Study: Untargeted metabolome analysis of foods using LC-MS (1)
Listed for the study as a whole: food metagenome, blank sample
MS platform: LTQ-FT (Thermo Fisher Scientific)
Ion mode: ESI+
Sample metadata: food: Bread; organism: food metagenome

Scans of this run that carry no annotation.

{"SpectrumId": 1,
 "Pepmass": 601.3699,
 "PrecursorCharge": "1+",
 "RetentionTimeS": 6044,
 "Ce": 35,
 "mz_array": [275.1585,413.3541,530.9109,583.1165],
 "intensity_array": [28,100,26,9]}

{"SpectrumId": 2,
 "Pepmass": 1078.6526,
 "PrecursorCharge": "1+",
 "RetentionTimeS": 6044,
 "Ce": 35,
 "mz_array": [493.6568,549.3499,673.3666,687.4865,754.8805,765.6501,877.6927,900.2980,948.5646,979.2122,1045.7046,1060.7310,1061.9607],
 "intensity_array": [13,16,14,16,7,9,36,73,7,100,35,17,6]}

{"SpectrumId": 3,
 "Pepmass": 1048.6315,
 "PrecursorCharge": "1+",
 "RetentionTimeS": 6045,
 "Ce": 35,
 "mz_array": [445.4109,518.2638,519.5382,571.6713,593.6025,685.5408,731.5508,817.6519,841.8271,949.6783,960.7695,974.8005,1000.4807,1003.2291,1018.7792,1021.8519,1031.1511,1031.8047],
 "intensity_array": [32,100,43,21,20,21,77,17,15,23,37,11,48,38,48,9,47,10]}

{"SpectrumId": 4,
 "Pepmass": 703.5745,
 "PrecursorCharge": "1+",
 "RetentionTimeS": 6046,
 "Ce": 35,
 "mz_array": [340.3159,363.2502,364.1227,559.4621,563.1669,563.8395,567.6335,626.5820,627.5075,675.6273,685.4417,686.6315],
 "intensity_array": [5,19,5,6,5,11,4,6,6,5,100,41]}

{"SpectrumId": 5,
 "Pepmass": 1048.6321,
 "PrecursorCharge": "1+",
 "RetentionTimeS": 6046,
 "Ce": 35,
 "mz_array": [379.2734,505.3840,518.3008,519.4058,528.3478,705.5262,719.3722,742.7418,900.5046,919.9740,930.7899,945.5845,1014.6218],
 "intensity_array": [16,5,100,62,13,23,8,25,6,16,32,16,7]}

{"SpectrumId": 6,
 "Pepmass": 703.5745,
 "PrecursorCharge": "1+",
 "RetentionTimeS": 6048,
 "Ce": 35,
 "mz_array": [363.2477,559.4608,563.6186,615.6016,626.5643,685.5189,686.6323],
 "intensity_array": [10,4,7,8,6,100,15]}

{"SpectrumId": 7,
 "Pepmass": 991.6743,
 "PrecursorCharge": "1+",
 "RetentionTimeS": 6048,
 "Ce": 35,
 "mz_array": [478.4124,479.4122,496.2857,497.2876,510.3900,679.3181],
 "intensity_array": [35,6,100,15,6,17]}

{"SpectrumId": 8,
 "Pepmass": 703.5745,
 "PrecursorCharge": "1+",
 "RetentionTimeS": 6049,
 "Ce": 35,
 "mz_array": [364.2669,365.2549,567.1849,577.5198,626.4356,685.4818,686.4722],
 "intensity_array": [14,6,8,4,5,100,8]}

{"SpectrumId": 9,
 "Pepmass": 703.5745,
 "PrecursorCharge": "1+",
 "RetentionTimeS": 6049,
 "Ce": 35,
 "mz_array": [363.1917,563.6415,568.3630,615.6851,673.4617,685.5238,686.4634],
 "intensity_array": [7,12,10,5,6,100,22]}

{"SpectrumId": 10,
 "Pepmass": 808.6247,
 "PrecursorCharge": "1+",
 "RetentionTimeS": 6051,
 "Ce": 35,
 "mz_array": [419.4388,496.4323],
 "intensity_array": [5,100]}

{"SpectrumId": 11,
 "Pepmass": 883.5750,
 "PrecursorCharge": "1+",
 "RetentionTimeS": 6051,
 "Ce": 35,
 "mz_array": [397.1088,411.5050,424.4326,481.0819,497.5158,509.4353,554.7480,561.5753,570.5900,571.5317,591.6358,597.3830,599.5007,622.4273,627.3105,654.6312,765.7739,767.4662,823.9575,833.6307,850.6003,865.4270],
 "intensity_array": [17,38,17,36,40,28,19,21,100,41,29,43,19,27,24,32,22,26,31,18,21,67]}

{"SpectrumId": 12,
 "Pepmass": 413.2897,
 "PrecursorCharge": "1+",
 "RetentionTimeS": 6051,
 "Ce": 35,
 "mz_array": [175.0817,313.3040],
 "intensity_array": [11,100]}
